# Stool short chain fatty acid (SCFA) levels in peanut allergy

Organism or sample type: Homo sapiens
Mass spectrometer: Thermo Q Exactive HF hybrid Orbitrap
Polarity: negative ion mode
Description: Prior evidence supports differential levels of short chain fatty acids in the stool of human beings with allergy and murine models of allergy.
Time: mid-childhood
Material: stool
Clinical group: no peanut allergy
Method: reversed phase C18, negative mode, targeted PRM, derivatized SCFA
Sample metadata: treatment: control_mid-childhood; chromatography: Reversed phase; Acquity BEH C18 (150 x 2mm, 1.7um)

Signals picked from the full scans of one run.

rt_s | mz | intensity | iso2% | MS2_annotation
241 | 215.0095 | 2.1e6 | - | C10H3N2O4-
241 | 164.0457 | 4.7e5 | - |
241 | 233.1546 | 3.7e5 | - |
241 | 162.0189 | 3.7e5 | - |
241 | 154.0613 | 2.9e5 | - |
241 | 196.0723 | 2.3e5 | - |
241 | 151.0504 | 2.1e5 | - |
241 | 200.0672 | 1.3e5 | - |
241 | 153.0661 | 1.3e5 | - |
241 | 214.0831 | 1.3e5 | - |
241 | 157.0513 | 1.2e5 | - |
241 | 161.0462 | 1.1e5 | - |
241 | 169.0611 | 1.0e5 | - |
241 | 167.0454 | 9.8e4 | - |
241 | 150.0664 | 9.1e4 | - |
241 | 173.0560 | 8.2e4 | - |
241 | 210.0881 | 8.1e4 | - |
241 | 164.0821 | 8.1e4 | - |
241 | 187.0718 | 7.4e4 | - |
241 | 209.0670 | 5.3e4 | - |
241 | 152.0820 | 5.1e4 | - |
241 | 165.0661 | 5.0e4 | - |
241 | 164.0345 | 7.7e4 | - |
241 | 250.1449 | 7.2e4 | - |
241 | 207.0506 | 6.2e4 | - |
242 | 178.0503 | 7.3e4 | - |
243 | 154.9896 | 9.5e4 | - |
244 | 184.9181 | 1.1e5 | - |
247 | 192.9283 | 3.5e5 | - |
247 | 338.8590 | 5.4e4 | - |
247 | 290.8539 | 6.0e4 | - |
248 | 194.9238 | 1.5e5 | - |
250 | 157.0511 | 7.7e4 | - |
251 | 195.8103 | 5.2e5 | - |
251 | 205.8393 | 5.0e5 | - |
251 | 207.8363 | 4.7e5 | - |
251 | 209.8333 | 1.6e5 | - |
251 | 260.9164 | 9.7e4 | - |
251 | 201.8015 | 7.1e4 | - |
251 | 199.8045 | 3.1e5 | - |
252 | 197.8074 | 6.6e5 | - |
257 | 232.0032 | 1.4e5 | - |
257 | 184.9153 | 6.8e4 | - |
269 | 153.0296 | 1.2e5 | - |
269 | 184.0277 | 5.3e4 | - |
271 | 161.0115 | 8.2e4 | - |
274 | 159.0402 | 5.1e4 | - |
275 | 171.0403 | 5.5e4 | - |
276 | 173.9255 | 7.8e4 | - |
277 | 252.0738 | 5.2e4 | - |
277 | 219.0521 | 5.7e4 | - |
278 | 224.0786 | 5.0e4 | - |
278 | 168.0406 | 1.5e5 | - |
278 | 239.0784 | 8.8e4 | - |
279 | 237.0628 | 8.4e4 | - |
280 | 170.0563 | 1.5e5 | - |
280 | 185.0560 | 6.0e4 | - |
280 | 163.0505 | 5.8e4 | - |
280 | 186.0514 | 5.0e4 | - |
281 | 188.0226 | 4.9e4 | - |
281 | 156.9746 | 5.1e4 | - |
282 | 194.0677 | 6.8e4 | - |
282 | 275.0900 | 5.6e4 | - |
282 | 155.0565 | 5.5e4 | - |
282 | 162.0300 | 1.1e5 | - |
282 | 183.0517 | 6.3e4 | - |
282 | 154.0249 | 6.3e4 | - |
282 | 192.0409 | 5.9e4 | - |
286 | 222.0629 | 5.7e4 | - |
287 | 156.0405 | 9.7e4 | - |
287 | 202.0385 | 5.1e4 | - |
287 | 197.0675 | 9.2e4 | - |
287 | 253.0942 | 5.7e4 | - |
287 | 227.0784 | 5.5e4 | - |
287 | 153.0409 | 5.1e4 | - |
287 | 263.0899 | 4.9e4 | - |
288 | 155.9905 | 1.0e5 | - |
288 | 248.0789 | 9.3e4 | - |
288 | 212.0673 | 7.6e4 | - |
288 | 278.0895 | 6.7e4 | - |
288 | 188.0460 | 5.0e4 | - |
289 | 223.0834 | 1.2e5 | - |
289 | 264.0739 | 6.1e4 | - |
289 | 166.0250 | 6.2e4 | - |
290 | 234.0630 | 5.0e4 | - |
290 | 221.0677 | 1.4e5 | - |
290 | 165.0410 | 1.3e5 | - |
290 | 177.0411 | 1.1e5 | - |
290 | 250.0945 | 8.1e4 | - |
290 | 262.0947 | 8.0e4 | - |
290 | 225.0627 | 7.7e4 | - |
290 | 198.0515 | 6.7e4 | - |
290 | 195.0882 | 5.8e4 | - |
290 | 184.0357 | 4.9e4 | - |
291 | 152.0456 | 4.1e5 | - |
291 | 193.0725 | 2.2e5 | - |
291 | 182.0564 | 1.8e5 | - |
291 | 176.0458 | 1.5e5 | - |
291 | 195.0518 | 7.6e4 | - |
291 | 251.0786 | 6.9e4 | - |
291 | 266.0896 | 5.3e4 | - |
291 | 208.0835 | 5.2e4 | - |
291 | 441.0131 | 8.5e4 | - |
291 | 443.0101 | 8.1e4 | - |
292 | 218.0680 | 1.3e5 | - |
292 | 236.0787 | 1.0e5 | - |
292 | 233.0679 | 9.5e4 | - |
292 | 211.0833 | 7.3e4 | - |
294 | 210.0516 | 8.8e4 | - |
295 | 209.0676 | 1.6e5 | - |
295 | 190.0616 | 9.6e4 | - |
295 | 207.0520 | 8.6e4 | - |
295 | 260.0790 | 6.6e4 | - |
319 | 247.0836 | 8.8e4 | - |
319 | 263.0787 | 1.9e6 | - |
319 | 331.0662 | 1.1e5 | - |
326 | 274.0948 | 5.2e4 | - |
338 | 224.0674 | 7.4e4 | - |
340 | 181.0441 | 5.4e4 | - |
341 | 173.0826 | 6.2e4 | - |
341 | 180.0408 | 6.3e5 | - |
350 | 197.1241 | 1.1e5 | - |
350 | 197.0252 | 7.5e4 | - |
351 | 194.0089 | 5.3e4 | - |
352 | 180.9229 | 1.2e5 | - |
352 | 341.9984 | 8.4e4 | - |
352 | 209.8333 | 7.2e4 | - |
352 | 197.1244 | 2.4e5 | - |
352 | 194.1045 | 1.2e5 | - |
353 | 295.0528 | 6.0e4 | - |
353 | 163.0617 | 6.6e5 | - |
353 | 159.0667 | 2.2e5 | - |
353 | 258.0997 | 6.5e4 | - |
353 | 173.0827 | 6.4e4 | - |
353 | 257.0792 | 5.6e4 | - |
354 | 178.0615 | 3.9e5 | - |
354 | 198.0725 | 2.9e5 | - |
354 | 157.0511 | 2.3e5 | - |
354 | 180.0771 | 1.3e5 | - |
354 | 197.0752 | 2.8e7 | 1 |
354 | 195.0539 | 1.7e5 | - |
354 | 212.8344 | 7.9e4 | - |
354 | 409.9861 | 7.6e4 | - |
354 | 262.0446 | 7.6e4 | - |
354 | 205.9371 | 6.6e4 | - |
354 | 266.0714 | 5.9e4 | - |
354 | 338.9795 | 5.9e4 | - |
354 | 181.0803 | 4.3e5 | - |
354 | 196.0691 | 2.0e5 | - |
354 | 214.8326 | 8.1e4 | - |
354 | 194.0566 | 1.8e7 | - |
354 | 233.0524 | 1.4e6 | 34 |
354 | 230.0335 | 8.7e5 | 32 |
354 | 205.8391 | 2.6e5 | - |
354 | 207.8363 | 2.4e5 | - |
354 | 265.0635 | 1.2e5 | - |
354 | 260.0716 | 9.4e4 | - |
354 | 178.0250 | 6.5e4 | - |
354 | 183.0959 | 6.0e4 | - |
354 | 297.0008 | 5.9e4 | - |
354 | 284.0890 | 5.7e4 | - |
354 | 321.9409 | 4.9e4 | - |
355 | 193.0490 | 1.3e5 | - |
355 | 196.0674 | 1.0e5 | - |
355 | 206.0565 | 6.3e4 | - |
355 | 187.0065 | 9.4e4 | - |
355 | 195.0539 | 1.5e5 | - |
355 | 197.1248 | 1.9e5 | - |
355 | 196.0632 | 5.4e4 | - |
356 | 330.0945 | 9.6e4 | - |
357 | 197.0250 | 9.6e4 | - |
357 | 194.0075 | 8.4e4 | - |
358 | 220.0837 | 1.3e5 | - |
358 | 230.0680 | 9.5e4 | - |
358 | 172.0509 | 8.5e4 | - |
358 | 159.0303 | 8.0e4 | - |
358 | 256.0840 | 6.4e4 | - |
358 | 215.0570 | 6.4e4 | - |
359 | 175.0618 | 4.6e5 | - |
359 | 196.0721 | 1.1e5 | - |
359 | 158.0351 | 9.3e4 | - |
359 | 229.0728 | 6.4e4 | - |
359 | 194.0675 | 6.3e4 | - |
359 | 215.0682 | 5.0e4 | - |
374 | 233.9535 | 5.9e4 | - |
374 | 266.0784 | 5.1e4 | - |
376 | 236.9294 | 5.1e4 | - |
408 | 211.0460 | 5.4e4 | - |
409 | 212.0938 | 6.2e4 | - |
412 | 213.0779 | 6.5e4 | - |
414 | 187.0969 | 1.2e5 | - |
419 | 157.0511 | 3.1e5 | - |
419 | 159.0668 | 2.9e5 | - |
419 | 210.0781 | 8.1e4 | - |
419 | 213.0891 | 7.8e4 | - |
419 | 155.0354 | 7.5e4 | - |
419 | 196.9714 | 1.7e5 | - |
419 | 206.0568 | 7.1e4 | - |
420 | 213.0477 | 1.8e5 | - |
421 | 213.1584 | 2.3e5 | - |
421 | 215.1042 | 5.1e4 | - |
422 | 196.9713 | 1.5e5 | - |
422 | 327.0846 | 5.9e4 | - |
423 | 249.0807 | 2.3e6 | 33 |
423 | 214.1008 | 4.9e5 | - |
423 | 276.0998 | 2.0e5 | - |
423 | 281.0916 | 1.8e5 | - |
423 | 259.1097 | 6.7e4 | - |
423 | 315.0295 | 6.0e4 | - |
423 | 297.1364 | 5.6e4 | - |
423 | 213.1036 | 4.2e7 | 1 |
423 | 212.0976 | 1.0e6 | - |
423 | 197.1087 | 4.9e5 | - |
423 | 199.1243 | 1.0e5 | - |
423 | 427.2156 | 9.7e4 | - |
423 | 358.0268 | 8.6e4 | - |
423 | 426.0143 | 7.0e4 | - |
423 | 313.0290 | 6.4e4 | - |
423 | 311.0811 | 6.2e4 | - |
423 | 311.0716 | 6.0e4 | - |
423 | 248.0745 | 6.0e4 | - |
423 | 309.9947 | 5.9e4 | - |
423 | 208.1246 | 5.9e4 | - |
424 | 159.0667 | 2.7e5 | - |
424 | 217.0837 | 8.3e4 | - |
424 | 253.0844 | 7.4e4 | - |
424 | 268.0953 | 5.6e4 | - |
424 | 186.0667 | 5.4e4 | - |
424 | 265.0944 | 5.3e4 | - |
424 | 192.0408 | 5.1e4 | - |
424 | 194.9732 | 3.8e5 | - |
424 | 282.0994 | 5.5e4 | - |
424 | 198.1122 | 5.0e4 | - |
425 | 244.0493 | 7.3e5 | - |
425 | 180.9724 | 2.6e5 | - |
425 | 205.8394 | 2.5e5 | - |
425 | 246.0464 | 2.1e5 | - |
425 | 180.9228 | 1.2e5 | - |
425 | 271.0685 | 7.0e4 | - |
425 | 337.9692 | 5.6e4 | - |
425 | 207.0646 | 8.2e4 | - |
426 | 208.0724 | 1.3e7 | - |
426 | 209.0698 | 1.5e5 | - |
426 | 245.0527 | 5.5e4 | - |
426 | 192.0773 | 1.8e5 | - |
426 | 276.0602 | 5.3e4 | - |
426 | 209.0697 | 1.2e5 | - |
427 | 194.0929 | 5.6e4 | - |
428 | 208.0183 | 5.7e4 | - |
448 | 306.0499 | 1.7e5 | - |
449 | 260.0443 | 3.8e5 | - |
452 | 296.1444 | 5.1e4 | - |
454 | 272.0349 | 7.9e4 | - |
457 | 210.0516 | 5.7e4 | - |
459 | 156.0406 | 7.2e4 | - |
474 | 220.0725 | 7.2e4 | - |
477 | 159.0667 | 5.4e5 | - |
477 | 160.0508 | 4.0e5 | - |
477 | 182.0565 | 1.6e5 | - |
477 | 225.0893 | 1.4e5 | - |
477 | 187.0732 | 5.1e4 | - |
477 | 258.1110 | 5.0e4 | - |
481 | 194.0566 | 2.3e5 | - |
481 | 223.0835 | 1.8e5 | - |
481 | 225.0992 | 5.1e4 | - |
483 | 231.0886 | 1.0e5 | - |
483 | 280.0948 | 6.0e4 | - |
489 | 157.0511 | 5.4e5 | - |
489 | 187.0731 | 5.2e4 | - |
489 | 207.0520 | 6.4e4 | - |
489 | 221.1042 | 5.0e4 | - |
490 | 225.1659 | 2.5e5 | - |
490 | 205.9372 | 8.9e4 | - |
491 | 370.0298 | 1.1e5 | - |
491 | 310.9312 | 7.7e4 | - |
492 | 327.0326 | 7.8e4 | - |
492 | 438.0174 | 7.3e4 | - |
492 | 225.1069 | 6.9e7 | 1 |
492 | 261.0840 | 3.6e6 | 34 |
492 | 293.0949 | 3.1e5 | - |
492 | 203.9390 | 2.4e5 | - |
492 | 224.0995 | 1.8e5 | - |
492 | 323.0841 | 1.1e5 | - |
492 | 323.0749 | 7.9e4 | - |
492 | 205.9358 | 7.8e4 | - |
492 | 257.1334 | 5.7e4 | - |
493 | 209.1119 | 8.2e5 | - |
493 | 226.1043 | 6.5e5 | - |
493 | 451.2221 | 3.0e5 | - |
493 | 288.1031 | 2.6e5 | - |
493 | 224.1007 | 2.5e5 | - |
493 | 211.1276 | 2.1e5 | - |
493 | 221.8005 | 1.1e5 | - |
493 | 309.1397 | 1.0e5 | - |
493 | 223.7982 | 1.0e5 | - |
493 | 180.9228 | 9.7e4 | - |
493 | 321.9979 | 9.0e4 | - |
493 | 339.0877 | 8.4e4 | - |
493 | 487.1989 | 6.4e4 | - |
493 | 339.1003 | 5.2e4 | - |
493 | 241.1019 | 5.0e4 | - |
493 | 157.0510 | 5.5e5 | - |
493 | 332.0270 | 5.1e4 | - |
493 | 215.0937 | 1.0e5 | - |
494 | 157.0510 | 3.8e5 | - |
496 | 174.0299 | 5.1e4 | - |
496 | 229.1320 | 1.2e5 | - |
497 | 187.0732 | 6.5e4 | - |
497 | 157.0511 | 5.7e5 | - |
497 | 187.0619 | 4.6e5 | - |
497 | 177.0774 | 4.4e5 | - |
497 | 170.0563 | 1.6e5 | - |
497 | 189.0411 | 1.2e5 | - |
497 | 309.1108 | 5.7e4 | - |
498 | 254.0605 | 5.1e5 | - | C10H12N3O3S-
498 | 225.1669 | 4.8e5 | - |
499 | 261.0840 | 3.2e6 | 30 |
499 | 225.0457 | 3.9e5 | - |
499 | 451.2221 | 2.7e5 | - |
499 | 288.1031 | 2.2e5 | - |
499 | 223.7982 | 9.9e4 | - |
499 | 487.1990 | 5.1e4 | - |
499 | 271.1129 | 1.0e5 | - |
499 | 285.0841 | 6.3e4 | - |
499 | 325.0322 | 5.9e4 | - |
499 | 170.0562 | 2.0e5 | - |
499 | 202.0386 | 7.6e4 | - |
499 | 229.0493 | 7.6e4 | - |
499 | 234.0629 | 7.2e4 | - |
499 | 237.0629 | 5.9e4 | - |
499 | 317.1004 | 5.6e4 | - |
499 | 252.0737 | 5.6e4 | - |
500 | 225.0479 | 4.5e5 | - |
500 | 225.1681 | 3.3e5 | - |
500 | 306.1210 | 6.6e4 | - |
500 | 258.0651 | 7.8e5 | 33 | C10H13ClN3O3-
500 | 223.0854 | 2.3e5 | - |
500 | 448.2033 | 1.6e5 | - |
500 | 290.0760 | 9.7e4 | - |
500 | 208.1088 | 6.6e4 | - |
501 | 222.0883 | 2.3e7 | - | C10H12N3O3-
501 | 206.0931 | 2.6e5 | - |
501 | 403.1009 | 1.1e5 | - |
501 | 221.0807 | 8.8e4 | - |
502 | 222.0289 | 1.4e5 | - |
503 | 187.0732 | 7.4e4 | - |
503 | 216.0522 | 6.9e4 | - |
503 | 243.0887 | 6.9e4 | - |
503 | 251.0786 | 7.8e4 | - |
503 | 186.0414 | 7.4e4 | - |
503 | 321.1218 | 7.1e4 | - |
503 | 280.1053 | 6.8e4 | - |
503 | 335.1377 | 6.6e4 | - |
503 | 302.1009 | 6.6e4 | - |
503 | 235.0735 | 5.4e4 | - |
503 | 245.0680 | 5.3e4 | - |
503 | 317.1005 | 5.0e4 | - |
504 | 205.9372 | 6.4e4 | - |
504 | 205.8392 | 6.1e4 | - |
516 | 187.0733 | 7.3e4 | - |
516 | 174.0301 | 5.0e4 | - |
521 | 187.0732 | 9.4e4 | - |
521 | 174.0301 | 6.2e4 | - |
523 | 187.0731 | 6.0e4 | - |
524 | 187.0731 | 7.6e4 | - |
526 | 187.0731 | 9.5e4 | - |
526 | 272.0793 | 5.2e4 | - |
527 | 187.0730 | 6.5e4 | - |
531 | 187.0731 | 7.7e4 | - |
534 | 189.0411 | 1.2e5 | - |
534 | 187.0733 | 8.5e4 | - |
534 | 304.1165 | 5.0e4 | - |
534 | 255.1101 | 5.0e4 | - |
536 | 187.0733 | 7.8e4 | - |
537 | 203.9390 | 1.1e5 | - |
537 | 165.9782 | 9.4e4 | - |
541 | 187.0732 | 8.9e4 | - |
545 | 401.1217 | 1.0e5 | - |
545 | 229.0921 | 4.9e4 | - |
545 | 187.0733 | 1.1e5 | - |
545 | 295.0950 | 7.9e4 | - |
545 | 184.0510 | 6.8e4 | - |
545 | 228.0524 | 6.7e4 | - |
545 | 174.0300 | 6.4e4 | - |
545 | 241.0730 | 6.4e4 | - |
545 | 322.1420 | 6.3e4 | - |
545 | 161.0114 | 5.9e4 | - |
545 | 254.0685 | 5.8e4 | - |
545 | 291.1112 | 5.6e4 | - |
545 | 167.0646 | 5.4e4 | - |
545 | 268.1055 | 5.4e4 | - |
545 | 172.0720 | 5.4e4 | - |
545 | 318.1211 | 5.1e4 | - |
545 | 329.1369 | 5.1e4 | - |
545 | 245.0681 | 5.1e4 | - |
545 | 311.1011 | 5.0e4 | - |
545 | 246.0632 | 5.0e4 | - |
545 | 259.0838 | 5.0e4 | - |
545 | 210.0516 | 5.0e4 | - |
545 | 263.0788 | 4.9e4 | - |
